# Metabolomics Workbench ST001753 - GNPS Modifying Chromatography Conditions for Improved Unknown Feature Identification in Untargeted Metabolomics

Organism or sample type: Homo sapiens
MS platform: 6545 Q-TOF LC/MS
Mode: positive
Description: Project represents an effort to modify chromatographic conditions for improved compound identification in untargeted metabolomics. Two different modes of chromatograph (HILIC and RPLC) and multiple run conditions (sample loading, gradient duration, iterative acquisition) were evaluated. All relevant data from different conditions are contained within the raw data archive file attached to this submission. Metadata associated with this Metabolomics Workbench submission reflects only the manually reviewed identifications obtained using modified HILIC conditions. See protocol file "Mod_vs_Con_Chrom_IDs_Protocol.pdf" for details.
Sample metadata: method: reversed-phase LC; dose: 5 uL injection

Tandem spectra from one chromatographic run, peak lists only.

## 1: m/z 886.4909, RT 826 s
-----
95.0482	0.302
184.0703	0.160
478.3254	0.337
527.3226	0.458
527.3799	0.021
575.4985	0.134
588.5112	0.321
591.2509	0.270
592.2651	0.236
604.3012	0.025
616.2632	0.107
630.2458	0.289
723.4085	0.027
780.5535	0.131
840.4666	0.038
840.5046	0.020
842.4858	0.308
851.7234	0.223
886.4838	1.000
-----

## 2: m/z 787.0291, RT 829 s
-----
83.0835	0.028
86.0959	0.052
95.0835	0.048
102.0893	0.021
105.0703	0.025
105.1114	0.037
181.0269	0.028
184.0739	0.072
337.1694	0.027
344.0690	0.028
478.3281	0.850
479.3328	0.137
480.3424	0.022
496.2338	0.118
498.2185	0.112
499.2719	0.054
502.3289	1.000
503.3311	0.285
504.3387	0.077
505.3273	0.029
520.2231	0.053
520.2493	0.036
558.2462	0.124
575.5024	0.261
576.5052	0.121
631.4136	0.022
657.6909	0.026
658.4144	0.027
658.9159	0.091
659.4078	0.033
743.8566	0.030
758.5663	0.057
787.0342	0.440
-----

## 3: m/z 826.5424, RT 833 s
-----
137.1300	0.316
184.0719	0.141
224.1033	0.227
288.9192	0.366
350.1664	0.386
478.3320	0.938
493.2233	0.897
502.3263	1.000
503.3348	0.539
510.6674	0.212
526.3318	0.277
552.3383	0.184
567.2411	0.146
570.6596	0.143
573.9819	0.132
575.4983	0.207
576.3643	0.094
591.2592	0.140
698.5786	0.161
721.4724	0.107
780.5469	0.658
784.4916	0.161
794.9952	0.249
805.7552	0.203
806.5707	0.639
808.4876	0.331
808.5717	0.178
809.5768	0.205
809.8480	0.220
811.0169	0.132
811.4738	0.183
822.5114	0.247
822.5494	0.190
826.5423	0.724
-----

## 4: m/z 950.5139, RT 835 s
-----
95.0834	0.082
278.9857	0.063
279.9989	0.079
281.0081	0.051
325.0010	1.000
326.0013	0.233
326.9017	0.020
327.0090	0.021
327.8055	0.025
506.3392	0.032
526.3396	0.021
553.3534	0.058
661.2222	0.033
715.3378	0.025
726.5082	0.041
782.5631	0.025
795.3616	0.078
799.8200	0.064
804.5599	0.061
806.5495	0.047
814.5541	0.021
828.5447	0.026
830.5582	0.049
848.5530	0.080
915.4640	0.035
950.5140	0.678
-----

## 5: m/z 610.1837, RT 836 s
-----
87.0429	0.125
177.1633	0.047
203.1737	0.307
267.0000	0.115
267.0320	0.022
270.9720	0.029
281.0547	0.122
288.2830	0.053
355.0703	1.000
415.0239	0.057
483.2365	0.041
543.2665	0.041
564.6768	0.039
610.1782	0.059
-----

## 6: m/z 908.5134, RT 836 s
-----
67.0558	0.344
104.1074	0.252
238.9968	0.242
288.9623	0.020
442.0026	0.147
533.3016	0.062
581.2498	0.163
583.2518	0.241
589.2777	0.123
591.2620	0.116
601.5179	0.029
602.7568	0.122
615.2811	0.154
623.4717	0.224
647.5031	0.159
697.4493	0.084
704.4700	0.050
754.5663	0.042
780.5486	0.116
781.5494	0.083
799.0745	0.045
805.5706	0.098
806.5576	0.384
807.5237	0.083
807.5695	0.041
831.5547	0.044
834.5802	0.051
834.9844	0.111
841.5920	0.114
862.4995	0.079
874.5616	0.488
875.5477	0.203
876.4421	0.024
877.0887	0.130
898.5480	0.130
908.5132	1.000
-----

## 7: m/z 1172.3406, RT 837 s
-----
85.0996	0.109
184.0736	0.050
586.5139	0.054
602.5102	0.027
721.4752	0.079
721.5253	0.030
728.5705	0.022
753.5944	0.121
754.5823	0.052
758.5808	0.048
769.5434	0.026
779.5820	0.034
780.5502	1.000
781.4107	0.028
781.5533	0.294
784.5693	0.023
806.5646	0.693
807.5683	0.178
818.5683	0.051
917.5258	0.037
-----

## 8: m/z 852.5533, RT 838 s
-----
128.1050	0.306
279.9956	0.158
288.0011	0.141
325.0009	0.291
326.0094	0.131
429.2169	0.156
479.2177	0.611
503.3320	0.278
504.3274	0.378
527.3340	0.359
557.8071	0.323
583.2556	0.229
601.4986	0.272
649.8331	0.167
660.4869	0.119
661.5063	0.145
670.5923	0.378
710.9119	0.766
711.9313	0.307
712.3943	0.208
731.3976	0.202
731.4547	0.168
759.4913	0.504
777.7347	0.201
784.5656	0.133
788.5373	0.297
794.5713	0.159
806.3848	0.297
806.5547	0.704
807.5596	0.494
818.0328	0.372
818.5485	0.275
819.5646	0.175
826.4620	0.310
831.1042	0.146
852.5507	1.000
-----

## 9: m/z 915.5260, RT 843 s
-----
86.0977	0.094
282.9891	0.271
306.1908	0.159
315.0167	0.040
324.9940	0.099
357.1417	0.196
430.9297	0.045
478.3246	0.208
479.3285	0.042
494.2382	0.078
507.2000	0.045
528.3414	0.190
551.2569	0.068
573.2377	0.038
581.2530	0.302
595.2463	0.092
758.5435	0.034
776.4240	0.054
780.5611	0.027
788.5536	0.129
789.5488	0.066
803.4284	0.043
806.5637	0.100
807.5755	0.139
807.9498	0.040
808.5831	0.040
830.5441	0.043
831.5615	0.114
837.4759	0.147
847.5369	0.052
869.5489	0.113
871.4972	0.068
883.5067	0.283
884.5005	0.064
897.5745	0.090
915.5251	1.000
-----

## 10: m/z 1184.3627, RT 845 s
-----
87.0941	0.039
184.0721	0.147
262.2831	0.079
694.5065	0.043
731.6083	0.071
747.4949	0.063
753.5876	1.000
753.8804	0.037
753.9511	0.042
754.5908	0.532
754.9081	0.035
755.5880	0.107
760.4774	0.035
764.5246	0.043
764.5542	0.035
765.1121	0.058
765.5565	0.057
772.5919	0.034
773.5972	0.057
778.5565	0.065
780.5308	0.095
781.5309	0.033
784.5799	0.036
785.5920	0.152
789.5540	0.085
794.5343	0.055
795.5626	0.039
806.5681	0.450
807.5678	0.167
808.5701	0.067
830.5589	0.376
831.5724	0.171
874.5187	0.044
874.5568	0.042
1091.1666	0.037
1161.8297	0.107
-----

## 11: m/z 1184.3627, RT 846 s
-----
83.0869	0.117
119.0826	0.228
127.0025	0.224
184.0708	0.131
359.8525	0.191
623.4953	0.095
637.4636	0.091
714.2547	0.088
751.5391	0.129
753.5854	1.000
754.5915	0.875
755.5933	0.250
764.5401	0.147
765.5483	0.108
766.5613	0.093
780.5434	0.112
784.5801	0.175
804.5468	0.106
806.5516	0.841
807.5682	0.469
808.5619	0.112
808.5957	0.180
814.5505	0.183
818.5493	0.234
819.5658	0.149
829.6122	0.186
830.5665	0.513
831.5612	0.137
831.6226	0.108
885.5363	0.124
941.9984	0.090
1137.8270	0.165
1149.7822	0.091
1161.7678	0.164
1162.3325	0.207
1184.3533	0.233
-----

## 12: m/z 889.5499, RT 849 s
-----
225.0978	0.109
269.0033	0.131
287.9962	0.155
548.5280	0.137
592.2603	0.045
605.2450	0.044
617.8214	0.091
649.5229	0.077
694.5080	0.180
725.3634	0.062
753.5852	1.000
754.5332	0.036
754.5884	0.321
756.5365	0.047
757.5485	0.036
764.5428	0.152
765.5593	0.099
773.4932	0.097
774.4969	0.051
780.5570	0.033
790.5490	0.066
806.5543	0.059
807.5812	0.114
808.5623	0.070
814.5765	0.140
815.5394	0.041
815.5779	0.056
820.5513	0.038
822.5078	0.075
822.5351	0.095
832.5914	0.041
843.5013	0.032
848.4933	0.033
854.7394	0.044
857.4462	0.040
880.9908	0.062
-----

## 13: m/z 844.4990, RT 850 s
-----
86.0946	0.162
146.9770	0.059
184.0721	0.180
261.2239	0.085
270.0678	0.131
293.0991	0.073
401.6803	0.080
462.3134	0.110
462.3375	0.065
526.3279	0.041
549.4850	0.100
559.5005	0.054
582.2756	0.061
590.5261	0.051
601.5225	0.080
674.9545	0.042
675.5229	0.045
684.9347	0.064
756.5444	0.055
764.5320	0.103
774.4886	0.073
785.5058	0.120
788.5005	0.069
790.5621	0.053
794.5636	0.088
797.5151	0.082
800.5012	0.085
806.5654	0.080
807.5746	0.067
813.5185	0.092
814.4969	0.083
823.5253	0.050
830.5733	0.042
832.5738	0.250
833.5740	0.077
844.4982	1.000
-----

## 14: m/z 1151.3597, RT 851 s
-----
56.0625	0.083
694.5205	0.457
726.5392	0.368
735.5609	0.095
747.4692	0.109
753.5851	0.806
754.2103	0.049
754.5764	0.197
754.6022	0.165
755.5097	0.119
756.5466	0.909
757.5499	0.373
758.5768	0.214
764.5620	0.521
765.5547	0.560
773.5114	0.166
780.5392	0.140
784.5735	0.355
790.5730	0.319
791.5331	0.308
791.5659	0.265
794.5579	0.199
795.5557	0.452
806.5671	0.636
806.8593	0.086
807.5543	0.154
809.5579	0.374
814.5670	1.000
833.5856	0.339
949.7706	0.096
997.5071	0.220
1016.8956	0.100
1102.4100	0.222
1108.4606	0.092
1128.8259	0.327
1134.8712	0.478
-----

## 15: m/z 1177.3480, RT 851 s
-----
184.0661	0.075
731.4916	0.082
753.5849	0.554
754.5889	0.249
755.5852	0.143
756.5499	0.736
757.1071	0.053
757.5139	0.050
764.5524	0.129
766.0637	0.054
768.5858	0.051
774.5105	0.062
779.6147	0.051
780.5482	0.085
790.5681	1.000
791.5695	0.488
792.5873	0.126
793.5633	0.083
794.5651	0.196
795.5607	0.129
806.5642	0.429
807.5450	0.053
814.5648	0.088
815.5755	0.075
816.5656	0.141
827.5671	0.133
828.5510	0.108
830.5446	0.136
832.5795	0.557
833.5743	0.155
857.5794	0.047
860.5752	0.051
963.4988	0.082
1060.6809	0.074
1162.3002	0.082
1177.3513	0.109
-----

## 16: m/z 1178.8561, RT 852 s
-----
97.0622	0.058
146.9774	0.118
317.9479	0.051
588.5223	0.078
697.4785	0.055
698.4646	0.083
731.4751	0.064
753.5861	0.187
754.5714	0.051
755.5823	0.054
756.4800	0.061
756.5447	0.755
756.8391	0.054
757.5507	0.333
759.5628	0.062
764.5373	0.069
766.5643	0.075
780.6461	0.125
782.5658	0.149
790.5705	1.000
791.5760	0.508
792.5624	0.195
793.5642	0.070
794.5637	0.394
795.5742	0.143
806.5626	0.110
807.5595	0.084
808.5720	0.070
814.5675	0.095
832.5795	0.547
833.5845	0.356
834.4695	0.051
871.8699	0.048
978.4863	0.054
1155.7664	0.052
1178.8469	0.073
-----

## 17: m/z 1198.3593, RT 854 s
-----
86.0941	0.169
184.0717	0.271
589.5208	0.100
607.5157	0.198
624.4905	0.094
694.5121	0.090
731.4962	0.125
753.5616	0.171
756.5424	0.132
758.5521	0.113
779.6036	0.116
780.4980	0.117
780.5545	0.132
782.5600	0.293
783.5617	0.305
784.5795	0.097
790.5680	1.000
791.5782	0.358
794.5618	0.290
795.4630	0.093
795.5740	0.252
796.3149	0.087
796.5748	0.122
803.5838	0.185
807.5742	0.173
808.5511	0.110
831.5654	0.107
832.5728	0.702
833.3486	0.128
833.4929	0.100
833.5776	0.375
834.5824	0.269
834.6292	0.087
836.6683	0.157
994.5602	0.088
1198.3541	0.311
-----

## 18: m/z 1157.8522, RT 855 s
-----
86.0961	0.369
626.5170	0.064
694.1974	0.115
703.2931	0.081
705.4857	0.055
725.5642	0.042
732.4789	0.067
752.5679	0.028
753.5782	0.171
756.5565	0.325
757.3781	0.031
757.5607	0.307
757.6169	0.107
764.5594	0.042
765.5652	0.132
766.5778	0.193
768.5775	0.080
772.5842	0.100
774.5072	0.213
782.5538	0.295
783.5612	0.033
784.5754	0.226
785.5764	0.130
790.5684	1.000
791.5155	0.131
791.5734	0.808
791.6714	0.028
792.5519	0.132
794.5505	0.051
796.5656	0.122
808.5739	0.205
829.5408	0.124
925.5851	0.108
936.4828	0.088
1132.5211	0.038
1157.8356	0.189
-----

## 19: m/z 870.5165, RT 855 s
-----
211.0757	0.052
283.9949	0.043
285.9928	0.114
316.0128	0.108
464.3496	0.275
488.3447	0.111
567.4404	0.047
576.2797	0.031
577.5185	0.073
585.5218	0.082
600.5049	0.027
635.3328	0.059
669.4557	0.042
724.4753	0.140
742.4792	0.033
743.4802	0.076
753.5639	0.040
754.5963	0.050
756.5408	0.033
766.5635	0.039
767.4562	0.026
779.5209	0.033
782.5554	0.067
783.5693	0.115
784.5708	0.145
790.5818	0.059
802.5726	0.168
803.5577	0.039
807.5619	0.054
824.5181	0.094
826.2445	0.030
832.5762	0.041
834.5860	0.025
856.5641	0.025
864.8643	0.043
870.5056	1.000
-----

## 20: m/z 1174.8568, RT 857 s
-----
626.5097	0.149
723.4742	0.130
724.4986	0.038
746.4914	0.173
746.5702	0.023
756.5556	0.159
760.5821	0.122
770.0997	0.044
780.6052	0.101
782.5649	1.000
783.1439	0.048
783.5615	0.768
783.8251	0.068
784.2898	0.034
800.5183	0.076
805.5082	0.081
806.5683	0.369
806.6279	0.042
807.5638	0.242
808.4634	0.052
808.5833	0.043
832.5859	0.055
861.0417	0.246
877.5641	0.053
968.6193	0.146
1026.2262	0.198
1034.2244	0.091
1151.8187	0.037
1174.8687	0.293
-----

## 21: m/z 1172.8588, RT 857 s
-----
69.0684	0.078
86.0953	0.652
184.0683	0.474
723.5006	0.041
761.5633	0.096
767.6203	0.099
779.5876	0.231
782.5627	1.000
783.5762	0.356
784.2050	0.066
785.2325	0.095
802.5654	0.347
802.6237	0.069
802.6987	0.094
803.5494	0.151
804.5493	0.219
805.5923	0.030
817.6148	0.161
832.5289	0.102
832.5895	0.205
1038.1869	0.058
1054.7463	0.061
-----

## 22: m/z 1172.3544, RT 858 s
-----
184.0730	0.045
321.2118	0.720
419.2425	0.183
766.5696	0.177
767.5590	0.161
776.3063	0.083
779.5750	0.077
782.5611	1.000
783.3080	0.038
783.5493	0.098
784.5665	0.355
799.5490	0.065
801.2959	0.335
816.5669	0.370
817.5645	0.108
832.5711	0.197
883.7327	0.118
968.7821	0.285
1040.0350	0.062
1148.7750	0.266
1172.3455	0.772
-----

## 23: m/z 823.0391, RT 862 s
-----
57.0694	0.057
86.0979	0.091
146.9818	0.079
184.0723	1.000
186.0775	0.032
286.0002	0.103
338.1817	0.128
424.1713	0.034
464.3501	0.075
478.3313	0.061
504.2347	0.035
504.3461	0.256
550.3253	0.064
551.4800	0.051
578.5013	0.032
604.2540	0.034
651.5267	0.032
669.4506	0.032
693.4873	0.043
709.4272	0.061
723.4792	0.070
754.5734	0.053
780.5402	0.045
780.6191	0.054
782.5687	0.312
783.5685	0.183
784.5704	0.141
785.6818	0.048
790.5670	0.165
791.2056	0.054
791.5655	0.040
798.5082	0.048
800.0556	0.052
814.5673	0.055
815.5018	0.061
817.4993	0.043
-----

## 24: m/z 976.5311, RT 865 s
-----
281.0025	0.048
324.9977	0.965
325.9613	0.029
325.9977	0.406
506.3556	0.039
519.2625	0.083
519.2934	0.038
550.3283	0.190
551.3284	0.104
619.2878	0.085
659.2519	0.193
780.5399	0.090
808.5742	0.091
809.5865	0.031
817.5759	0.025
832.5598	0.126
833.0874	0.022
833.5724	0.051
840.5583	0.156
850.2725	0.046
856.5865	0.146
857.5743	0.091
876.4609	0.023
914.4944	0.033
918.4650	0.086
930.7419	0.114
930.7822	0.048
931.9590	0.092
932.0459	0.087
933.5338	0.286
953.4645	0.030
971.5234	0.184
976.5217	1.000
-----

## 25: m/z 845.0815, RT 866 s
-----
86.0950	0.091
184.0731	1.000
184.1214	0.025
507.3585	0.032
526.3322	0.055
544.2805	0.062
545.4174	0.067
549.4738	0.073
573.4866	0.023
599.4824	0.042
639.5476	0.037
649.5057	0.059
673.5152	0.136
674.4831	0.062
674.5093	0.029
675.5352	0.031
685.9390	0.078
702.4153	0.037
773.4984	0.206
774.5211	0.063
780.2685	0.043
785.5244	0.140
797.5089	0.094
798.5178	0.029
798.7842	0.037
799.5132	0.052
808.5762	0.041
821.5665	0.110
826.6512	0.049
830.8346	0.026
832.5784	0.614
833.0201	0.030
833.5842	0.519
834.5965	0.087
-----

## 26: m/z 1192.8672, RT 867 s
-----
341.2905	0.046
708.5217	0.099
743.2974	0.026
766.5690	0.574
768.5965	0.117
774.8550	0.146
782.5741	0.394
787.6390	0.067
792.5908	0.319
807.5839	0.107
807.7466	0.041
808.5759	1.000
808.6580	0.057
809.5349	0.291
810.5807	0.124
811.6052	0.115
832.5869	0.527
833.5876	0.072
1056.5748	0.032
1108.4075	0.105
-----

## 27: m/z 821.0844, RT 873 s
-----
86.0960	0.060
184.0733	1.000
185.0731	0.024
649.5212	0.021
749.5096	0.030
750.5209	0.028
773.5145	0.035
774.5096	0.024
808.5828	0.244
809.5845	0.153
810.5866	0.041
-----

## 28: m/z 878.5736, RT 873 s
-----
86.0963	0.092
601.5012	0.036
602.4623	0.146
627.5202	0.020
751.5013	0.032
752.5189	0.045
804.5437	0.031
809.5836	0.074
810.5937	1.000
811.0292	0.050
811.5972	0.083
862.5162	0.025
878.5762	0.480
-----

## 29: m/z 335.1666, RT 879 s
-----
79.0526	0.094
81.0692	0.167
113.9726	0.175
115.9533	0.089
125.0943	0.071
156.8327	0.072
164.9934	0.088
165.8735	0.148
179.0472	0.058
209.0209	0.173
223.0407	0.259
237.0558	0.035
246.9936	0.045
252.8596	0.194
258.0564	0.063
276.0750	0.272
333.1485	1.000
333.2132	0.020
-----

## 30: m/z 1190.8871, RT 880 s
-----
184.0692	0.287
385.2634	0.060
646.9007	0.060
743.2203	0.033
749.4907	0.066
749.5214	0.027
750.4240	0.029
750.9019	0.075
780.5494	0.041
786.6014	0.910
787.6066	0.394
788.4468	0.038
808.5005	0.061
808.5834	1.000
809.0169	0.027
809.1726	0.063
809.5823	0.307
810.6035	0.098
811.0778	0.021
811.5980	0.081
812.0281	0.032
812.5906	0.035
817.5889	0.068
824.5483	0.050
830.5732	0.056
831.6660	0.028
834.5669	0.023
882.5210	0.036
959.4576	0.054
1048.7128	0.111
1145.7620	0.025
1159.9895	0.022
1180.8279	0.088
-----

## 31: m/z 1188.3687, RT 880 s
-----
210.0330	0.061
381.0045	0.150
743.5621	0.048
749.5038	0.029
750.5081	0.065
758.5623	0.041
767.5528	0.065
768.5742	0.054
779.7607	0.027
780.5710	0.150
781.2583	0.043
781.5546	0.079
782.5647	0.440
783.5601	0.066
797.5805	0.034
798.6017	0.020
808.5814	1.000
809.5780	0.359
810.1519	0.030
810.3527	0.030
810.5749	0.122
822.6113	0.028
824.5530	0.047
859.5778	0.088
876.5873	0.032
903.6100	0.042
1013.5627	0.031
-----

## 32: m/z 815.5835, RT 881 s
-----
146.9805	0.081
184.0722	1.000
185.0745	0.120
186.0788	0.039
212.0961	0.059
264.2385	0.056
279.2680	0.030
335.1580	0.025
479.3304	0.027
502.3264	0.397
503.3311	0.073
506.3582	0.257
507.3586	0.056
513.2808	0.057
513.7883	0.032
520.2337	0.022
520.4377	0.038
524.2603	0.069
526.2599	0.027
552.2551	0.024
560.2231	0.024
564.2813	0.029
603.5394	0.085
604.5463	0.063
673.3862	0.037
749.5186	0.025
757.5123	0.164
796.5804	0.041
798.5338	0.044
799.5438	0.054
799.5721	0.029
808.5792	0.096
809.5853	0.101
811.5576	0.035
811.5845	0.037
-----

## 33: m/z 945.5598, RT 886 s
-----
71.0691	0.026
280.1564	0.032
388.8620	0.021
528.9025	0.023
591.8417	0.042
603.3006	0.093
610.4511	0.036
741.5719	0.023
743.5754	0.023
747.6539	0.022
786.9187	0.022
798.5878	0.021
808.5759	0.206
809.5844	1.000
810.5868	0.080
816.5951	0.025
824.7834	0.021
832.5549	0.022
846.0514	0.032
859.5875	0.056
876.5719	0.029
877.5798	0.256
878.5748	0.050
914.5534	0.025
923.2010	0.024
927.5715	0.037
930.0298	0.044
930.5225	0.044
-----

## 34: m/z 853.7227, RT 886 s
-----
46.0652	0.042
105.0429	0.041
125.0004	0.026
184.0723	0.305
261.2234	0.042
490.3679	0.037
502.3342	0.019
526.7889	0.030
530.3387	0.012
536.1422	0.046
554.8533	0.025
557.7966	0.039
575.5072	0.017
576.5095	0.021
583.5007	0.012
597.4846	0.032
598.7016	0.015
613.5175	0.013
630.5717	0.012
649.5029	0.013
697.5294	0.023
697.9335	0.021
706.9210	0.046
712.4321	0.027
780.5535	0.019
785.5898	0.018
786.5639	0.014
794.6483	0.021
795.6063	0.014
796.5640	0.013
808.4644	0.018
808.5889	0.039
819.6082	0.016
832.5711	0.055
832.6430	0.022
853.7209	1.000
-----

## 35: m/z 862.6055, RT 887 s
-----
86.0963	0.075
87.0983	0.054
146.9801	0.063
184.0722	1.000
325.0007	0.384
325.9942	0.036
351.1654	0.048
557.1910	0.035
578.2908	0.098
602.5275	0.058
619.2833	0.056
673.5031	0.081
712.9153	0.049
725.9203	0.043
735.5494	0.088
742.5400	0.044
743.5665	0.030
749.5103	0.062
758.5822	0.032
759.5638	0.038
780.5623	0.044
793.6097	0.039
794.5535	0.147
794.6231	0.339
795.6204	0.092
808.5783	0.183
809.5867	0.115
809.6908	0.040
817.4963	0.042
827.7249	0.067
831.6368	0.035
833.5663	0.054
834.5967	0.083
836.5986	0.031
840.5699	0.051
857.5224	0.116
-----

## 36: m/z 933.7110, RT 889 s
-----
146.9819	0.090
305.9794	0.065
323.0068	0.075
333.2395	0.022
494.4016	0.022
530.7917	0.030
568.3206	0.028
580.2949	0.027
599.5097	0.020
603.5239	0.032
616.5149	0.020
621.2874	0.030
623.4978	0.049
718.7567	0.025
730.7734	0.025
741.2329	0.029
768.5768	0.020
780.5518	0.029
782.5611	0.040
786.4236	0.023
793.6016	0.029
796.5732	0.052
797.5967	0.070
808.5785	0.042
816.5784	0.020
817.5772	0.037
822.5781	0.020
831.6459	0.031
834.6009	0.025
835.5983	0.042
854.8234	0.034
865.5517	0.032
866.5773	0.022
888.5432	0.038
908.9720	0.023
933.7100	1.000
-----

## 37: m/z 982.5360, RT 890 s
-----
256.1144	0.218
346.9819	0.133
375.0118	0.067
497.6011	0.073
651.5361	0.142
683.2390	0.102
685.2543	0.086
688.2855	0.319
768.5845	0.195
769.5815	0.098
775.5190	0.146
792.5864	0.067
808.5767	0.195
809.2885	0.057
809.5881	0.166
816.5898	0.063
832.5891	0.077
834.5994	0.452
834.7204	0.079
835.0710	0.077
835.5453	0.237
835.5904	0.514
844.4940	0.107
846.6005	0.134
858.6087	0.090
859.0053	0.070
865.5464	0.099
874.0543	0.115
876.5504	0.183
901.5599	0.174
902.5794	0.121
926.5649	0.057
943.4624	0.082
962.5422	0.086
971.5787	0.064
982.5290	1.000
-----

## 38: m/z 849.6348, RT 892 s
-----
184.0726	0.944
185.0808	0.354
186.0835	0.422
283.9962	0.266
285.9944	0.441
490.3653	0.378
491.3670	0.891
492.3602	0.291
528.3463	0.337
534.8215	0.346
551.4868	0.198
552.5114	0.953
553.5032	0.207
575.4985	0.536
576.4979	0.654
604.5282	0.397
623.2979	0.242
629.5428	0.292
752.7255	0.307
757.5067	0.229
766.5612	0.386
769.5790	0.188
781.5557	1.000
781.6136	0.538
782.5636	0.695
782.6091	0.551
783.3530	0.303
790.5685	0.216
791.4943	0.338
791.5717	0.327
792.0370	0.233
796.5822	0.248
807.5294	0.522
818.5702	0.232
835.5881	0.233
842.5953	0.310
-----

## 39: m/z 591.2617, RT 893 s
-----
124.9912	0.656
249.9261	0.708
278.9946	0.202
307.0337	0.480
319.8959	0.164
322.9326	0.460
335.1529	0.389
335.8358	1.000
353.0391	0.373
455.8703	0.437
489.2403	0.606
526.7733	0.655
532.2292	0.109
545.2447	0.152
547.2861	0.658
573.6295	0.157
-----

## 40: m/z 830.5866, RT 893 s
-----
45.0340	0.458
71.0717	0.529
184.0727	1.000
185.0749	0.544
200.9480	0.189
464.3435	0.076
465.3474	0.109
490.3807	0.115
506.3097	0.202
506.3584	0.580
506.9038	0.320
529.3354	0.179
530.3603	0.153
533.4553	0.118
605.5535	0.147
625.5574	0.308
647.5328	0.249
648.5649	0.116
689.5806	0.182
690.4744	0.066
726.7772	0.083
727.1635	0.106
771.4750	0.559
772.5421	0.176
775.0599	0.065
786.0178	0.065
788.5157	0.085
791.4977	0.080
822.0989	0.134
822.5856	0.206
825.5683	0.087
-----
